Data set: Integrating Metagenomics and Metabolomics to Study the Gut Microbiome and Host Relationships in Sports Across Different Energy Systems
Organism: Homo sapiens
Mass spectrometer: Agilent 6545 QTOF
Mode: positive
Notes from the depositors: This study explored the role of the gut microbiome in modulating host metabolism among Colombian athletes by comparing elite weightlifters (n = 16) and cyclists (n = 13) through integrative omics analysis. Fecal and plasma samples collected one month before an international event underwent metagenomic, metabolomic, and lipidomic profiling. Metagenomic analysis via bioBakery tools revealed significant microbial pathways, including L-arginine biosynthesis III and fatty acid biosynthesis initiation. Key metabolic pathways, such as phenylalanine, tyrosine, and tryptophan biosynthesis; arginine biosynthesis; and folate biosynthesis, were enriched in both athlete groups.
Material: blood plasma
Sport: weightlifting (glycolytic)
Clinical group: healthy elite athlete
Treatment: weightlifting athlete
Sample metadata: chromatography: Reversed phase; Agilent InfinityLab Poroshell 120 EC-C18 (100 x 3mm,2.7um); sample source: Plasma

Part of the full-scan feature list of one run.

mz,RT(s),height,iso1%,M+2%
111.117,969,2.4e3,-,-
717.559,969,2.4e3,-,-
817.629,969,2.0e3,-,-
62.929,969,1.8e3,-,-
801.684,969,1.7e3,-,-
407.388,970,5.9e3,-,-
753.561,970,3.2e3,-,-
207.175,970,2.9e3,-,-
920.470,970,2.2e3,-,-
405.373,971,8.7e3,35,-
612.470,971,5.4e3,-,-
463.377,971,3.0e3,-,-
866.505,971,1.4e3,-,-
677.560,972,8.2e3,-,-
645.466,972,3.8e3,-,-
57.935,972,2.7e3,-,-
829.609,972,2.7e3,-,-
803.604,972,2.2e3,-,-
842.602,972,1.4e3,-,-
535.399,973,5.7e3,-,-
116.972,973,2.1e3,-,-
339.380,973,1.8e3,-,-
922.472,973,1.7e3,-,-
503.377,973,1.4e3,-,-
722.555,973,1.4e3,-,-
263.238,974,7.3e3,-,-
590.450,974,3.3e3,-,-
800.670,974,2.9e3,-,-
801.619,974,2.3e3,-,-
245.227,974,1.9e3,-,-
393.321,974,1.6e3,-,-
623.454,975,8.5e3,67,-
253.253,975,7.1e3,-,-
568.444,975,5.9e3,-,-
579.404,975,5.2e3,-,-
678.563,975,3.5e3,-,-
830.616,975,2.4e3,-,-
776.580,975,2.3e3,-,-
768.495,975,1.9e3,-,-
127.148,975,1.8e3,-,-
